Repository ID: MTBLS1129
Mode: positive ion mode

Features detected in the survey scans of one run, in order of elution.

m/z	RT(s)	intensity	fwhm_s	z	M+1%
470.234	469	3.8e3	11	-	-
558.350	470	1.1e4	4	-	-
414.265	470	4.3e3	6	-	-
406.265	470	7.1e3	29	-	-
363.182	471	1.3e4	3	1	26
578.416	471	1.1e4	5	1	25
351.226	471	9.1e3	3	1	18
280.098	471	4.7e3	7	-	-
145.954	471	4.2e3	24	-	-
600.397	471	3.8e3	4	1	46
100.511	471	6.1e3	25	-	-
494.315	471	8.8e3	25	-	-
111.021	471	4.8e3	6	-	-
305.154	471	3.9e3	2	-	-
69.995	472	4.2e3	23	-	-
457.348	472	3.3e3	3	1	47
371.102	472	8.1e3	3	1	35
355.070	472	7.5e3	3	-	-
752.518	472	4.3e3	10	-	-
384.307	472	4.0e3	9	-	-
539.346	472	3.4e3	5	-	-
575.104	472	3.9e3	3	1	49
140.996	473	1.4e4	33	-	-
91.506	473	1.7e4	24	-	-
165.990	473	1.1e4	100	-	-
100.957	473	7.2e3	26	-	-
229.139	473	7.0e3	3	-	-
220.023	473	4.0e3	5	-	-
91.009	473	3.9e3	23	-	-
142.989	474	6.3e3	26	-	-
99.513	475	1.4e4	25	-	-
473.263	475	1.3e4	9	-	-
186.981	475	6.3e3	24	-	-
134.118	475	4.8e3	122	-	-
752.510	475	3.8e3	10	-	-
349.184	475	3.8e3	11	-	-
103.956	475	1.9e4	116	-	-
98.962	475	1.8e4	25	-	-
473.366	475	3.3e3	8	-	-
166.106	475	7.5e3	17	-	-
111.092	475	5.5e3	10	-	-
167.988	475	4.9e3	26	-	-
483.245	475	4.0e3	10	-	-
421.265	475	3.7e3	12	-	-
365.136	475	3.4e3	3	-	-
560.411	476	5.5e3	16	-	-
190.107	476	3.7e3	24	-	-
236.073	476	5.3e3	9	-	-
184.986	476	1.6e4	24	-	-
653.316	476	1.5e4	3	1	28
261.130	476	9.4e3	27	-	-
143.959	477	1.0e4	23	-	-
667.555	477	7.4e3	4	1	46
472.361	478	1.1e4	19	-	-
638.247	478	4.1e3	4	-	-
118.123	478	1.1e4	5	-	-
623.303	478	8.3e3	4	1	29
322.346	478	7.9e3	4	1	26
247.167	478	5.2e3	11	1	18
554.302	478	4.2e3	5	1	29
606.312	478	3.4e3	3	-	-
623.313	479	9.4e3	21	1	26
516.577	479	4.0e3	3	-	-
536.404	479	3.9e3	4	-	-
340.353	479	3.8e3	4	-	-
578.411	479	3.2e3	3	-	-
760.574	479	4.7e3	2	-	-
604.439	479	4.4e3	9	-	-
360.321	479	4.0e3	2	-	-
496.368	479	1.9e4	4	-	-
234.040	479	1.4e4	32	-	-
220.026	479	4.7e3	8	1	19
333.279	480	2.3e4	3	1	21
389.197	480	1.0e4	3	1	23
460.270	480	4.9e3	21	-	-
471.330	480	4.8e3	46	-	-
445.334	480	4.7e3	42	-	-
387.196	480	3.8e3	2	-	-
89.507	480	3.5e3	31	-	-
332.333	480	1.8e4	2	-	-
312.325	480	1.1e4	3	-	-
316.929	480	8.8e3	2	-	-
310.310	480	8.7e3	1	-	-
241.882	480	8.4e3	3	-	-
132.052	480	3.8e3	1	-	-
453.158	480	3.3e3	3	-	-
377.241	481	1.6e4	3	1	22
118.065	481	1.0e4	15	-	-
497.381	481	4.9e3	4	-	-
384.307	481	4.6e3	9	-	-
466.534	481	3.7e3	4	-	-
321.313	481	3.3e3	6	-	-
562.423	481	3.3e3	6	-	-
518.353	481	9.9e3	7	-	-
406.535	481	9.8e3	3	-	-
564.340	481	9.1e3	4	1	37
360.323	481	5.4e3	7	-	-
422.302	481	1.7e4	5	1	24
621.438	482	1.3e4	40	1	21
177.113	482	3.4e3	26	-	-
733.438	482	4.2e3	3	1	43
124.202	482	3.9e3	14	-	-
752.523	482	3.5e3	3	-	-
428.335	482	1.1e4	20	1	25
604.438	483	3.4e3	4	-	-
760.581	483	4.8e3	16	1	44
282.278	484	3.3e3	28	-	-
560.408	485	8.2e3	12	-	-
111.020	485	4.8e3	3	-	-
422.295	485	8.6e3	4	-	-
561.409	485	4.9e3	7	-	-
670.421	485	3.9e3	21	-	-
226.952	485	6.4e3	8	-	-
248.055	485	3.3e3	7	-	-
301.209	485	3.3e3	3	-	-
449.141	485	3.2e3	2	-	-
393.218	486	6.4e3	4	1	28
218.151	486	4.5e3	5	-	-
220.026	486	5.0e3	6	-	-
349.185	486	4.5e3	10	-	-
471.328	487	4.4e3	6	-	-
546.392	487	1.6e4	4	1	31
670.416	488	3.7e3	3	1	29
681.575	488	2.2e4	3	1	40
835.662	488	2.1e4	4	1	49
463.206	488	1.4e4	4	1	20
414.270	488	9.6e3	10	-	-
703.566	488	6.6e3	5	1	45
557.219	488	5.0e3	9	1	23
794.596	488	4.7e3	5	1	46
491.369	488	4.3e3	3	-	-
475.155	488	4.0e3	4	-	-
631.464	488	3.6e3	3	-	-
725.553	488	1.6e4	4	1	43
808.579	488	1.3e4	4	1	42
568.372	488	1.2e4	4	1	47
261.130	488	1.1e4	16	-	-
337.104	488	9.9e3	43	-	-
499.221	488	9.9e3	4	1	19
768.583	488	9.4e3	4	1	38
247.241	488	7.4e3	3	-	-
465.239	488	6.2e3	5	-	-
441.296	488	5.9e3	7	-	-
711.405	488	5.1e3	3	1	37
341.176	488	5.0e3	4	-	-
183.042	488	4.3e3	12	-	-
455.318	488	3.5e3	7	-	-
489.233	488	3.5e3	5	-	-
380.209	489	2.1e4	4	1	23
625.390	489	1.9e4	41	1	33
437.194	489	1.9e4	8	1	22
327.226	489	1.9e4	3	1	20
651.567	489	1.8e4	3	1	38
495.473	489	1.6e4	2	-	-
511.219	489	1.3e4	4	1	21
434.274	489	1.1e4	15	-	-
780.550	489	1.0e4	4	1	41
483.470	489	1.0e4	3	-	-
378.209	489	9.9e3	4	1	26
582.369	489	8.0e3	45	1	21
563.428	489	7.8e3	3	-	-
247.244	489	7.3e3	2	-	-
473.487	489	6.8e3	3	-	-
537.214	489	6.1e3	3	-	-
713.438	489	5.8e3	9	-	-
643.256	489	5.5e3	10	1	26
491.250	489	4.8e3	4	-	-
567.370	489	4.2e3	3	-	-
832.575	489	3.5e3	5	1	42
301.075	489	1.4e4	10	1	19
631.220	489	1.1e4	4	1	24
158.964	489	8.5e3	7	-	-
639.495	489	8.0e3	8	1	45
878.578	489	4.1e3	7	-	-
112.999	489	4.0e3	15	-	-
280.098	489	4.0e3	3	-	-
619.219	489	9.0e3	4	-	-
509.262	489	8.3e3	3	1	27
580.217	489	5.0e3	6	-	-
169.026	490	7.9e3	10	-	-
512.506	490	7.7e3	3	1	29
218.151	490	4.5e3	6	-	-
158.154	490	4.5e3	80	-	-
719.627	490	8.2e3	3	1	51
512.501	490	7.1e3	3	1	32
220.023	490	4.9e3	5	-	-
365.301	491	4.0e3	3	-	-
248.059	491	4.1e3	2	-	-
441.303	491	3.3e3	6	-	-
220.026	492	5.4e3	4	-	-
351.287	492	1.4e4	3	1	21
675.542	492	5.1e3	10	-	-
494.566	493	9.6e3	4	-	-
350.278	493	5.5e3	3	-	-
490.272	493	3.6e3	2	-	-
489.273	493	1.9e4	3	1	22
496.373	493	9.0e3	3	-	-
354.284	493	7.6e3	56	-	-
199.036	493	7.4e3	3	-	-
475.302	493	6.4e3	2	-	-
473.523	493	5.4e3	2	-	-
248.055	493	4.4e3	4	-	-
383.203	494	1.7e4	28	-	-
515.357	494	3.3e3	19	-	-
247.167	495	5.9e3	3	-	-
472.359	495	8.2e3	2	-	-
217.107	495	1.3e4	2	-	-
460.269	495	4.7e3	18	-	-
568.564	496	4.4e3	3	1	42
414.272	496	4.2e3	8	-	-
399.250	496	3.7e3	19	-	-
177.112	496	3.5e3	3	-	-
229.139	496	1.1e4	2	-	-
516.386	497	6.0e3	26	-	-
610.575	497	5.5e3	4	1	43
384.307	497	4.5e3	12	-	-
472.362	497	1.0e4	19	-	-
166.107	497	8.4e3	2	-	-
489.360	497	7.2e3	23	1	21
220.026	497	5.8e3	3	1	17
560.413	497	4.4e3	17	-	-
788.615	497	3.5e3	9	-	-
336.324	497	6.0e3	4	1	28
509.263	497	4.2e3	3	-	-
568.425	498	1.9e4	3	1	40
474.267	498	1.8e4	8	-	-
336.328	498	5.6e3	4	1	29
428.335	498	1.0e4	23	1	31
218.148	498	3.8e3	5	-	-
248.055	499	4.6e3	2	1	19
229.142	499	1.0e4	5	-	-
357.138	499	8.1e3	73	-	-
245.099	500	4.4e3	5	-	-
220.023	500	6.2e3	4	-	-
230.141	500	4.6e3	16	-	-
152.117	500	3.5e3	3	-	-
248.059	501	4.3e3	3	1	22
272.152	501	3.4e3	5	-	-
136.021	501	6.1e3	171	-	-
341.303	502	1.3e4	3	1	21
312.092	502	6.6e3	5	1	23
407.337	502	4.0e3	6	-	-
445.333	502	3.6e3	13	-	-
425.213	503	1.7e4	62	-	-
247.167	503	7.1e3	7	-	-
355.068	503	3.4e3	3	-	-
633.150	503	1.3e4	3	1	54
280.095	503	5.3e3	12	-	-
709.510	503	1.0e4	12	-	-
686.435	503	6.8e3	14	1	28
340.296	504	3.4e3	2	-	-
663.451	505	1.8e4	14	-	-
685.433	505	1.7e4	13	-	-
522.596	505	1.3e4	4	1	35
708.505	505	2.3e4	16	-	-
217.104	506	1.6e4	27	-	-
820.612	506	3.9e3	3	1	48
561.418	506	4.0e3	6	-	-
218.148	506	4.2e3	7	-	-
776.583	507	6.9e3	4	1	44
177.115	507	3.7e3	3	-	-
194.154	507	1.9e4	175	-	-
139.097	507	3.4e3	19	-	-
306.128	507	3.4e3	8	-	-
781.543	507	3.3e3	4	-	-
732.559	508	1.3e4	3	1	44
292.114	508	3.7e3	29	-	-
737.514	508	5.6e3	4	1	40
280.098	508	4.9e3	4	-	-
229.142	508	1.2e4	3	-	-
149.082	508	6.8e3	51	-	-
190.107	508	4.3e3	25	-	-
638.605	508	3.9e3	5	1	39
688.533	509	1.9e4	4	1	40
693.488	509	1.0e4	4	1	41
166.106	509	1.0e4	29	-	-
220.026	509	6.7e3	11	1	16
166.104	510	9.9e3	4	-	-
672.536	510	3.5e3	4	-	-
649.462	510	1.9e4	4	1	35
229.139	510	1.2e4	4	-	-
177.113	510	4.1e3	115	-	-
312.325	510	1.2e4	2	-	-
510.274	510	1.0e4	3	-	-
280.095	510	7.1e3	10	-	-
316.928	510	7.0e3	2	-	-
167.993	510	6.0e3	4	-	-
205.106	510	4.3e3	3	-	-
382.315	510	4.1e3	4	-	-
236.070	511	6.6e3	37	-	-
248.055	511	5.2e3	5	-	-
556.458	511	2.0e4	4	1	33
512.430	511	7.2e3	4	-	-
427.304	511	7.1e3	95	-	-
628.510	511	6.7e3	4	1	35
471.332	511	5.0e3	31	-	-
585.491	511	4.1e3	3	-	-
426.218	511	3.8e3	26	-	-
540.461	511	1.0e4	4	1	35
474.363	511	7.9e3	3	-	-
229.142	512	1.2e4	13	-	-
245.099	512	5.0e3	5	-	-
218.148	512	3.6e3	2	-	-
217.104	512	1.8e4	5	-	-
199.187	512	7.5e3	39	-	-
226.952	512	5.3e3	11	-	-
247.167	513	7.4e3	6	1	14
337.106	513	5.0e3	2	-	-
474.264	513	5.0e3	8	-	-
230.138	513	4.1e3	2	-	-
560.411	514	3.2e3	10	-	-
301.077	514	5.0e3	8	-	-
218.151	514	3.5e3	4	-	-
429.239	515	1.1e4	4	1	28
167.034	515	4.9e3	3	-	-
371.250	515	3.7e3	3	-	-
582.370	515	3.6e3	4	1	28
149.023	515	1.9e4	4	-	-
413.635	515	1.1e4	2	-	-
121.028	515	5.2e3	4	-	-
538.342	515	4.7e3	14	-	-
474.271	515	3.9e3	3	-	-
393.295	516	7.2e3	4	1	24
236.070	516	5.9e3	25	-	-
152.118	517	3.6e3	10	-	-
190.105	517	3.3e3	3	-	-
234.040	518	2.3e4	137	-	-
550.626	518	8.9e3	4	1	42
447.285	518	1.1e4	16	1	32
349.183	518	5.3e3	42	1	28
685.439	519	5.4e3	3	-	-
230.141	519	4.5e3	11	-	-
218.148	519	3.6e3	7	-	-
401.339	519	3.4e3	3	1	32
509.262	519	1.1e4	14	1	24
247.167	519	6.8e3	7	-	-
261.130	519	1.5e4	64	-	-
406.264	519	7.2e3	15	-	-
426.214	519	3.6e3	9	-	-
481.282	520	8.1e3	3	1	30
301.074	520	6.3e3	16	-	-
459.302	520	1.0e4	3	-	-
220.023	520	7.5e3	12	-	-
403.238	520	4.8e3	3	-	-
504.358	520	8.3e3	4	1	33
708.494	520	4.3e3	8	-	-
280.098	521	4.2e3	2	-	-
248.055	521	5.0e3	6	-	-
189.113	521	5.7e3	79	-	-
461.264	521	4.9e3	6	-	-
190.109	522	4.3e3	15	-	-
229.139	522	1.2e4	3	-	-
280.095	522	4.4e3	3	-	-
217.104	522	1.8e4	12	-	-
150.102	523	7.6e3	90	-	-
165.113	523	5.8e3	79	-	-
577.418	523	4.4e3	4	-	-
245.099	524	4.6e3	3	-	-
236.073	525	4.6e3	3	-	-
218.151	525	3.3e3	5	-	-
321.314	525	5.5e3	4	1	22
248.055	527	5.2e3	9	-	-
217.107	527	1.7e4	2	-	-
229.139	528	9.8e3	3	-	-
280.095	528	3.5e3	15	-	-
230.138	529	3.5e3	3	-	-
312.326	530	1.8e4	4	1	19
229.142	530	9.1e3	3	-	-
349.183	530	3.5e3	8	-	-
383.206	531	5.1e3	3	-	-
247.167	531	4.1e3	1	-	-
220.023	531	6.9e3	6	-	-
441.298	532	1.6e4	7	1	27
419.313	532	5.8e3	7	-	-
494.314	532	3.4e3	14	-	-
664.460	533	3.3e3	37	-	-
429.371	533	9.2e3	4	1	34
152.117	535	3.9e3	23	-	-
383.207	536	4.8e3	3	-	-
230.141	539	3.5e3	11	-	-
284.296	540	2.3e4	3	1	19
209.201	540	2.2e4	1	-	-
336.192	540	1.4e4	3	-	-
312.327	540	1.1e4	2	-	-
510.274	540	8.4e3	3	-	-
310.310	540	7.9e3	2	-	-
362.902	540	7.4e3	39	1	6
316.928	540	6.3e3	2	-	-
167.991	540	6.2e3	2	-	-
382.313	540	4.6e3	3	-	-
139.097	541	3.4e3	37	-	-
236.073	541	4.0e3	3	1	14
349.184	541	3.5e3	28	-	-
229.142	542	8.7e3	4	-	-
220.026	542	6.4e3	5	-	-
455.312	543	6.4e3	7	-	-
229.139	544	8.3e3	2	-	-
245.099	544	4.0e3	6	-	-
429.372	544	4.7e3	3	-	-
236.070	544	3.7e3	7	-	-
